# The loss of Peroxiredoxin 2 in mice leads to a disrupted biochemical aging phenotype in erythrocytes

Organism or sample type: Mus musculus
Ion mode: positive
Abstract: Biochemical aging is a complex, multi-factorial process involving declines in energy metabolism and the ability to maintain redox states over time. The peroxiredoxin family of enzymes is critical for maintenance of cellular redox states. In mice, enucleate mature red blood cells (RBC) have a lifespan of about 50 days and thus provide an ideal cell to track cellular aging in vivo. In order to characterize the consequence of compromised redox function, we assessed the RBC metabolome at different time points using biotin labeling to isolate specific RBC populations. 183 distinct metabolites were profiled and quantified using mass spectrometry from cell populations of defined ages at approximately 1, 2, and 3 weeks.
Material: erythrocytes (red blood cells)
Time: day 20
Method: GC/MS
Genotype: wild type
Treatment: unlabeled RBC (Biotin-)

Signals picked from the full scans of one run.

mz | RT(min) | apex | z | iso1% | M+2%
293.2 | 16.86 | 7.3e4 | - | - | -
205.6 | 16.86 | 1.8e5 | - | - | -
429.2 | 16.86 | 1.7e5 | - | - | -
190.5 | 16.86 | 1.1e5 | - | - | -
103.1 | 16.86 | 6.1e4 | - | - | -
295.2 | 16.86 | 6.0e4 | - | - | -
195.1 | 16.86 | 9.4e4 | - | - | -
163.0 | 16.86 | 7.1e4 | - | - | -
72.2 | 16.87 | 1.9e5 | - | - | -
328.2 | 16.88 | 8.2e4 | - | - | -
279.3 | 16.88 | 6.3e4 | - | - | -
117.1 | 16.88 | 6.1e4 | - | - | -
135.1 | 16.88 | 9.5e4 | - | - | -
131.0 | 16.88 | 8.0e4 | - | - | -
210.2 | 16.89 | 7.9e4 | - | - | -
197.2 | 16.89 | 7.3e4 | - | - | -
77.4 | 16.89 | 6.6e4 | - | - | -
280.4 | 16.89 | 1.5e5 | - | - | -
59.1 | 16.89 | 7.4e4 | - | - | -
268.1 | 16.90 | 7.5e4 | - | - | -
340.3 | 16.90 | 6.6e4 | - | - | -
133.8 | 16.90 | 9.3e4 | - | - | -
402.9 | 16.90 | 6.6e4 | - | - | -
265.0 | 16.91 | 1.6e5 | - | - | -
269.1 | 16.91 | 6.3e4 | - | - | -
401.1 | 16.91 | 1.0e5 | 1 | 42 | 25
356.3 | 16.91 | 8.7e4 | - | - | -
117.1 | 16.92 | 7.7e4 | - | - | -
399.0 | 16.92 | 6.0e4 | - | - | -
96.8 | 16.93 | 9.7e4 | - | - | -
190.4 | 16.93 | 8.1e4 | - | - | -
195.2 | 16.93 | 6.2e4 | - | - | -
206.1 | 16.93 | 2.7e5 | - | - | -
204.3 | 16.93 | 8.8e4 | - | - | -
266.1 | 16.93 | 6.9e4 | - | - | -
80.7 | 16.93 | 6.1e4 | - | - | -
77.1 | 16.94 | 7.9e4 | - | - | -
326.0 | 16.94 | 7.5e4 | - | - | -
177.1 | 16.95 | 9.7e4 | - | - | -
268.3 | 16.95 | 8.3e4 | - | - | -
78.0 | 16.95 | 7.8e4 | - | - | -
190.1 | 16.95 | 6.1e4 | - | - | -
280.0 | 16.95 | 8.5e4 | - | - | -
265.3 | 16.95 | 8.0e4 | - | - | -
324.3 | 16.95 | 6.9e4 | - | - | -
132.8 | 16.96 | 2.1e5 | - | - | -
431.2 | 16.96 | 6.2e4 | 1 | 46 | -
204.6 | 16.97 | 9.6e4 | - | - | -
264.5 | 16.97 | 6.5e4 | - | - | -
253.1 | 16.98 | 7.0e4 | - | - | -
149.1 | 16.98 | 8.4e4 | - | - | -
222.3 | 16.98 | 6.5e4 | - | - | -
325.7 | 16.99 | 6.8e4 | - | - | -
385.2 | 16.99 | 6.1e4 | - | - | -
295.0 | 16.99 | 8.1e4 | - | - | -
95.6 | 17.00 | 1.5e5 | - | - | -
328.1 | 17.00 | 7.2e4 | - | - | -
131.1 | 17.00 | 7.9e4 | - | - | -
119.0 | 17.01 | 8.2e4 | - | - | -
59.2 | 17.01 | 7.7e4 | - | - | -
355.1 | 17.02 | 1.6e5 | - | - | -
210.0 | 17.02 | 7.5e4 | - | - | -
398.9 | 17.02 | 6.5e4 | - | - | -
340.1 | 17.03 | 7.4e4 | - | - | -
327.8 | 17.03 | 6.4e4 | - | - | -
415.1 | 17.03 | 8.1e4 | - | - | -
132.7 | 17.03 | 2.0e5 | - | - | -
146.3 | 17.03 | 1.3e5 | - | - | -
356.1 | 17.03 | 6.8e4 | - | - | -
250.0 | 17.03 | 6.3e4 | - | - | -
193.4 | 17.04 | 7.2e4 | - | - | -
324.4 | 17.04 | 6.3e4 | - | - | -
135.1 | 17.04 | 1.1e5 | - | - | -
177.0 | 17.04 | 1.0e5 | - | - | -
401.1 | 17.04 | 8.1e4 | - | - | -
95.7 | 17.05 | 1.6e5 | - | - | -
340.3 | 17.05 | 7.7e4 | - | - | -
267.1 | 17.05 | 2.0e5 | - | - | -
75.4 | 17.05 | 7.9e4 | - | - | -
96.7 | 17.07 | 6.2e4 | - | - | -
265.1 | 17.07 | 1.4e5 | - | - | -
71.2 | 17.08 | 6.7e4 | - | - | -
327.1 | 17.08 | 1.7e5 | - | - | -
354.7 | 17.08 | 7.9e4 | - | - | -
285.1 | 17.08 | 6.1e4 | - | - | -
97.1 | 17.08 | 1.1e5 | - | - | -
278.6 | 17.08 | 7.4e4 | - | - | -
344.0 | 17.08 | 6.4e4 | - | - | -
430.5 | 17.08 | 6.1e4 | - | - | -
190.6 | 17.09 | 1.7e5 | - | - | -
103.0 | 17.09 | 7.0e4 | - | - | -
416.0 | 17.09 | 6.1e4 | - | - | -
430.1 | 17.09 | 9.7e4 | - | - | -
266.1 | 17.09 | 7.5e4 | - | - | -
428.4 | 17.10 | 1.1e5 | - | - | -
149.2 | 17.10 | 8.9e4 | - | - | -
148.5 | 17.10 | 8.2e4 | - | - | -
203.4 | 17.10 | 7.8e4 | - | - | -
89.1 | 17.10 | 6.8e4 | - | - | -
279.5 | 17.10 | 6.7e4 | - | - | -
204.9 | 17.10 | 1.4e5 | - | - | -
96.8 | 17.10 | 7.4e4 | - | - | -
205.6 | 17.10 | 1.8e5 | - | - | -
148.0 | 17.10 | 1.3e5 | - | - | -
269.2 | 17.10 | 8.2e4 | - | - | -
356.1 | 17.10 | 6.7e4 | - | - | -
203.0 | 17.10 | 6.4e4 | - | - | -
339.3 | 17.10 | 5.9e4 | - | - | -
192.6 | 17.11 | 1.3e5 | - | - | -
77.5 | 17.11 | 7.9e4 | - | - | -
145.9 | 17.11 | 6.7e4 | - | - | -
95.2 | 17.11 | 7.0e4 | - | - | -
190.4 | 17.12 | 1.9e5 | - | - | -
295.2 | 17.12 | 6.6e4 | - | - | -
132.5 | 17.13 | 1.1e5 | - | - | -
134.3 | 17.13 | 8.6e4 | - | - | -
206.1 | 17.13 | 2.3e5 | - | - | -
340.4 | 17.13 | 1.3e5 | - | - | -
311.2 | 17.13 | 7.6e4 | - | - | -
251.2 | 17.13 | 6.5e4 | - | - | -
323.4 | 17.13 | 6.2e4 | - | - | -
55.1 | 17.13 | 7.5e4 | - | - | -
429.2 | 17.14 | 1.7e5 | - | - | -
117.0 | 17.14 | 9.9e4 | - | - | -
72.0 | 17.14 | 1.0e5 | - | - | -
356.1 | 17.14 | 1.0e5 | - | - | -
149.1 | 17.14 | 8.4e4 | - | - | -
204.3 | 17.16 | 7.5e4 | - | - | -
326.1 | 17.16 | 8.8e4 | - | - | -
252.7 | 17.16 | 5.9e4 | - | - | -
403.1 | 17.17 | 6.7e4 | - | - | -
78.4 | 17.17 | 6.3e4 | - | - | -
431.1 | 17.17 | 6.2e4 | 1 | 45 | -
357.2 | 17.17 | 6.1e4 | - | - | -
97.2 | 17.17 | 7.3e4 | - | - | -
145.3 | 17.17 | 6.3e4 | - | - | -
340.5 | 17.18 | 1.6e5 | - | - | -
119.1 | 17.18 | 8.6e4 | - | - | -
223.2 | 17.18 | 6.2e4 | - | - | -
179.2 | 17.18 | 6.0e4 | - | - | -
192.4 | 17.18 | 1.4e5 | - | - | -
415.1 | 17.18 | 9.4e4 | - | - | -
254.2 | 17.18 | 6.9e4 | - | - | -
148.1 | 17.19 | 1.4e5 | - | - | -
428.8 | 17.19 | 8.8e4 | - | - | -
210.2 | 17.19 | 6.7e4 | - | - | -
280.4 | 17.19 | 1.6e5 | - | - | -
430.2 | 17.20 | 8.6e4 | - | - | -
340.1 | 17.20 | 8.4e4 | - | - | -
249.5 | 17.20 | 7.3e4 | - | - | -
337.0 | 17.20 | 6.5e4 | - | - | -
324.2 | 17.20 | 6.4e4 | - | - | -
221.5 | 17.20 | 7.0e4 | - | - | -
431.3 | 17.21 | 7.0e4 | - | - | -
118.6 | 17.21 | 6.0e4 | - | - | -
266.3 | 17.21 | 7.2e4 | - | - | -
279.2 | 17.22 | 7.0e4 | - | - | -
249.1 | 17.22 | 8.2e4 | - | - | -
250.3 | 17.22 | 7.3e4 | - | - | -
218.8 | 17.22 | 7.2e4 | - | - | -
328.1 | 17.22 | 6.6e4 | - | - | -
71.8 | 17.23 | 7.5e4 | - | - | -
96.9 | 17.23 | 7.1e4 | - | - | -
68.9 | 17.23 | 7.2e4 | - | - | -
253.1 | 17.24 | 6.5e4 | - | - | -
72.5 | 17.24 | 2.4e5 | - | - | -
221.4 | 17.24 | 1.0e5 | - | - | -
268.1 | 17.24 | 6.7e4 | - | - | -
269.1 | 17.24 | 6.3e4 | - | - | -
146.0 | 17.25 | 8.7e4 | - | - | -
135.1 | 17.25 | 1.3e5 | - | - | -
326.1 | 17.25 | 1.0e5 | - | - | -
210.2 | 17.25 | 6.6e4 | - | - | -
132.3 | 17.25 | 6.4e4 | - | - | -
134.8 | 17.25 | 6.1e4 | - | - | -
194.1 | 17.26 | 7.6e4 | - | - | -
280.3 | 17.26 | 1.2e5 | - | - | -
204.7 | 17.26 | 1.2e5 | - | - | -
146.3 | 17.26 | 8.7e4 | - | - | -
431.2 | 17.27 | 8.4e4 | - | - | -
264.8 | 17.27 | 7.1e4 | - | - | -
203.2 | 17.27 | 6.7e4 | - | - | -
177.3 | 17.27 | 6.8e4 | - | - | -
400.8 | 17.27 | 6.2e4 | - | - | -
205.4 | 17.28 | 1.3e5 | - | - | -
342.9 | 17.28 | 6.2e4 | - | - | -
132.2 | 17.29 | 1.2e5 | - | - | -
251.1 | 17.29 | 1.2e5 | - | - | -
202.8 | 17.29 | 6.8e4 | - | - | -
133.5 | 17.30 | 1.3e5 | - | - | -
266.2 | 17.30 | 7.1e4 | - | - | -
103.0 | 17.30 | 6.7e4 | - | - | -
194.2 | 17.30 | 7.8e4 | - | - | -
220.2 | 17.30 | 6.4e4 | - | - | -
131.0 | 17.30 | 6.1e4 | - | - | -
134.2 | 17.30 | 7.6e4 | - | - | -
59.1 | 17.30 | 7.4e4 | - | - | -
192.0 | 17.31 | 1.3e5 | - | - | -
132.9 | 17.31 | 2.0e5 | - | - | -
72.1 | 17.31 | 1.1e5 | - | - | -
415.1 | 17.31 | 9.8e4 | - | - | -
401.1 | 17.32 | 1.1e5 | - | - | -
197.2 | 17.32 | 9.6e4 | - | - | -
148.7 | 17.32 | 6.3e4 | - | - | -
96.9 | 17.32 | 6.2e4 | - | - | -
190.3 | 17.32 | 9.8e4 | - | - | -
324.7 | 17.32 | 9.7e4 | - | - | -
118.8 | 17.32 | 6.1e4 | - | - | -
95.3 | 17.32 | 1.1e5 | - | - | -
327.0 | 17.33 | 1.5e5 | - | - | -
280.1 | 17.34 | 1.3e5 | - | - | -
343.1 | 17.34 | 1.2e5 | 1 | 28 | -
119.2 | 17.34 | 6.9e4 | - | - | -
205.7 | 17.34 | 2.8e5 | - | - | -
340.5 | 17.34 | 1.0e5 | - | - | -
165.0 | 17.34 | 7.8e4 | - | - | -
102.6 | 17.34 | 7.0e4 | - | - | -
284.2 | 17.35 | 6.0e4 | - | - | -
266.9 | 17.35 | 1.3e5 | - | - | -
249.0 | 17.35 | 9.4e4 | - | - | -
132.1 | 17.35 | 7.6e4 | - | - | -
195.1 | 17.35 | 6.5e4 | - | - | -
280.5 | 17.36 | 1.3e5 | - | - | -
269.1 | 17.36 | 7.7e4 | - | - | -
327.6 | 17.36 | 8.1e4 | - | - | -
81.1 | 17.37 | 9.9e4 | - | - | -
283.9 | 17.37 | 7.7e4 | - | - | -
163.0 | 17.37 | 6.8e4 | - | - | -
132.3 | 17.37 | 6.7e4 | - | - | -
220.4 | 17.37 | 7.0e4 | - | - | -
72.4 | 17.38 | 2.1e5 | - | - | -
77.0 | 17.38 | 7.4e4 | - | - | -
310.4 | 17.38 | 7.0e4 | - | - | -
311.3 | 17.39 | 2.9e5 | 1 | 33 | 12
204.2 | 17.39 | 8.3e4 | - | - | -
145.2 | 17.39 | 7.1e4 | - | - | -
117.0 | 17.39 | 6.1e4 | - | - | -
165.0 | 17.39 | 7.8e4 | - | - | -
129.1 | 17.39 | 7.5e4 | - | - | -
114.9 | 17.40 | 6.1e4 | - | - | -
66.1 | 17.40 | 7.1e4 | - | - | -
132.7 | 17.40 | 1.8e5 | - | - | -
72.4 | 17.41 | 2.6e5 | - | - | -
356.2 | 17.41 | 6.1e4 | - | - | -
71.7 | 17.41 | 7.8e4 | - | - | -
145.6 | 17.41 | 5.9e4 | - | - | -
132.1 | 17.42 | 7.5e4 | - | - | -
253.2 | 17.42 | 6.6e4 | - | - | -
340.0 | 17.42 | 7.6e4 | - | - | -
400.0 | 17.42 | 6.5e4 | - | - | -
280.2 | 17.43 | 1.5e5 | - | - | -
295.3 | 17.43 | 6.8e4 | - | - | -
327.0 | 17.43 | 1.8e5 | - | - | -
96.7 | 17.43 | 1.0e5 | - | - | -
340.6 | 17.44 | 2.0e5 | - | - | -
415.4 | 17.44 | 8.0e4 | - | - | -
269.1 | 17.44 | 6.0e4 | - | - | -
59.1 | 17.45 | 7.7e4 | - | - | -
194.2 | 17.45 | 7.0e4 | - | - | -
249.1 | 17.45 | 9.7e4 | - | - | -
179.1 | 17.45 | 5.9e4 | - | - | -
266.1 | 17.46 | 8.5e4 | - | - | -
177.1 | 17.47 | 1.2e5 | - | - | -
222.2 | 17.47 | 9.9e4 | - | - | -
163.0 | 17.47 | 8.4e4 | - | - | -
72.2 | 17.47 | 1.9e5 | - | - | -
340.3 | 17.47 | 1.2e5 | - | - | -
146.2 | 17.47 | 9.8e4 | - | - | -
210.1 | 17.47 | 9.5e4 | - | - | -
125.1 | 17.47 | 7.6e4 | - | - | -
57.1 | 17.47 | 6.4e4 | - | - | -
223.2 | 17.48 | 6.5e4 | - | - | -
121.1 | 17.48 | 7.1e4 | - | - | -
75.0 | 17.49 | 2.2e5 | - | - | -
400.6 | 17.49 | 8.1e4 | - | - | -
355.1 | 17.50 | 1.8e5 | - | - | -
428.9 | 17.50 | 1.1e5 | - | - | -
190.3 | 17.50 | 9.6e4 | - | - | -
324.7 | 17.50 | 7.5e4 | - | - | -
249.1 | 17.50 | 9.3e4 | - | - | -
279.9 | 17.51 | 6.8e4 | - | - | -
265.1 | 17.51 | 1.2e5 | - | - | -
253.1 | 17.51 | 7.4e4 | - | - | -
134.0 | 17.51 | 7.0e4 | - | - | -
220.7 | 17.52 | 8.4e4 | - | - | -
268.2 | 17.53 | 6.8e4 | - | - | -
328.0 | 17.54 | 6.6e4 | - | - | -
103.0 | 17.54 | 6.3e4 | - | - | -
250.6 | 17.54 | 9.5e4 | - | - | -
131.0 | 17.54 | 8.8e4 | - | - | -
96.7 | 17.54 | 6.9e4 | - | - | -
430.2 | 17.54 | 6.8e4 | - | - | -
55.1 | 17.54 | 6.0e4 | - | - | -
204.6 | 17.55 | 1.8e5 | - | - | -
280.3 | 17.55 | 1.0e5 | - | - | -
279.1 | 17.55 | 6.1e4 | - | - | -
356.2 | 17.55 | 8.7e4 | - | - | -
326.1 | 17.56 | 1.2e5 | - | - | -
339.1 | 17.56 | 6.0e4 | - | - | -
177.2 | 17.56 | 8.9e4 | - | - | -
222.2 | 17.57 | 8.1e4 | - | - | -
340.5 | 17.57 | 7.6e4 | - | - | -
355.2 | 17.57 | 1.6e5 | - | - | -
96.4 | 17.57 | 1.3e5 | - | - | -
95.6 | 17.57 | 7.9e4 | - | - | -
431.0 | 17.57 | 6.0e4 | - | - | -
203.2 | 17.58 | 9.0e4 | - | - | -
119.0 | 17.58 | 8.0e4 | - | - | -
253.1 | 17.58 | 6.2e4 | - | - | -
343.1 | 17.58 | 1.2e5 | - | - | -
279.8 | 17.58 | 7.9e4 | - | - | -
205.2 | 17.59 | 1.5e5 | - | - | -
190.3 | 17.59 | 8.0e4 | - | - | -
204.2 | 17.59 | 6.4e4 | - | - | -
401.1 | 17.59 | 6.4e4 | - | - | -
280.3 | 17.59 | 1.2e5 | - | - | -
163.0 | 17.59 | 7.3e4 | 1 | 11 | -
193.5 | 17.59 | 1.0e5 | - | - | -
251.0 | 17.59 | 8.3e4 | - | - | -
325.5 | 17.60 | 1.1e5 | - | - | -
78.2 | 17.60 | 8.0e4 | - | - | -
134.9 | 17.60 | 6.7e4 | - | - | -
204.6 | 17.61 | 1.7e5 | - | - | -
428.7 | 17.61 | 8.1e4 | - | - | -
279.0 | 17.61 | 6.5e4 | - | - | -
503.2 | 17.61 | 6.2e4 | - | - | -
269.1 | 17.61 | 7.2e4 | - | - | -
283.9 | 17.61 | 7.0e4 | - | - | -
210.3 | 17.61 | 6.5e4 | - | - | -
264.6 | 17.62 | 7.5e4 | - | - | -
340.1 | 17.62 | 7.4e4 | - | - | -
81.1 | 17.63 | 6.8e4 | - | - | -
69.0 | 17.63 | 6.0e4 | - | - | -
327.1 | 17.63 | 1.9e5 | - | - | -
210.3 | 17.63 | 8.7e4 | - | - | -
265.5 | 17.63 | 6.8e4 | - | - | -
129.0 | 17.64 | 6.0e4 | - | - | -
89.0 | 17.64 | 6.7e4 | - | - | -
56.1 | 17.64 | 6.7e4 | - | - | -
328.1 | 17.64 | 6.0e4 | - | - | -
149.1 | 17.65 | 9.6e4 | - | - | -
249.1 | 17.65 | 8.5e4 | - | - | -
64.1 | 17.65 | 6.1e4 | - | - | -
210.0 | 17.66 | 7.0e4 | - | - | -
431.2 | 17.66 | 6.5e4 | - | - | -
133.2 | 17.66 | 1.4e5 | - | - | -
96.8 | 17.67 | 8.7e4 | - | - | -
220.3 | 17.67 | 6.2e4 | - | - | -
135.1 | 17.68 | 1.1e5 | - | - | -
339.4 | 17.68 | 8.0e4 | - | - | -
95.5 | 17.68 | 1.1e5 | - | - | -
87.0 | 17.68 | 6.1e4 | - | - | -
343.1 | 17.69 | 1.4e5 | 1 | 13 | -
204.3 | 17.69 | 1.0e5 | - | - | -
252.8 | 17.69 | 7.1e4 | - | - | -
76.0 | 17.69 | 6.4e4 | - | - | -
415.2 | 17.69 | 9.0e4 | - | - | -
119.1 | 17.69 | 8.0e4 | - | - | -
356.3 | 17.69 | 6.9e4 | - | - | -
205.7 | 17.69 | 1.7e5 | - | - | -
134.3 | 17.69 | 7.6e4 | - | - | -
194.0 | 17.69 | 6.9e4 | - | - | -
222.2 | 17.70 | 7.3e4 | - | - | -
81.1 | 17.70 | 7.2e4 | - | - | -
340.5 | 17.71 | 1.7e5 | - | - | -
179.1 | 17.71 | 6.4e4 | - | - | -
177.2 | 17.71 | 9.7e4 | - | - | -
269.1 | 17.71 | 6.4e4 | - | - | -
192.1 | 17.71 | 1.3e5 | - | - | -
96.9 | 17.72 | 8.0e4 | - | - | -
266.3 | 17.72 | 7.5e4 | - | - | -
210.2 | 17.73 | 7.3e4 | - | - | -
202.2 | 17.73 | 6.0e4 | - | - | -
340.0 | 17.74 | 7.9e4 | - | - | -
163.0 | 17.74 | 7.8e4 | - | - | -
59.0 | 17.74 | 9.5e4 | - | - | -
133.9 | 17.74 | 5.9e4 | - | - | -
279.0 | 17.74 | 6.2e4 | - | - | -
72.2 | 17.75 | 2.0e5 | - | - | -
220.3 | 17.76 | 6.0e4 | - | - | -
429.3 | 17.76 | 9.8e4 | - | - | -
203.4 | 17.76 | 8.7e4 | - | - | -
189.2 | 17.76 | 6.0e4 | - | - | -
326.9 | 17.76 | 1.3e5 | - | - | -
268.1 | 17.77 | 7.6e4 | - | - | -
135.1 | 17.77 | 1.1e5 | - | - | -
67.2 | 17.77 | 6.0e4 | - | - | -
326.1 | 17.78 | 9.4e4 | - | - | -
339.3 | 17.78 | 6.4e4 | - | - | -
222.0 | 17.78 | 6.3e4 | - | - | -
279.5 | 17.78 | 6.0e4 | - | - | -
78.1 | 17.78 | 6.0e4 | - | - | -
340.4 | 17.78 | 1.1e5 | - | - | -
401.2 | 17.78 | 8.0e4 | 1 | 38 | -
134.3 | 17.78 | 7.9e4 | - | - | -
132.3 | 17.78 | 7.5e4 | - | - | -
356.1 | 17.79 | 8.1e4 | - | - | -
77.0 | 17.79 | 6.9e4 | - | - | -
203.9 | 17.80 | 7.9e4 | - | - | -
251.1 | 17.80 | 6.5e4 | - | - | -
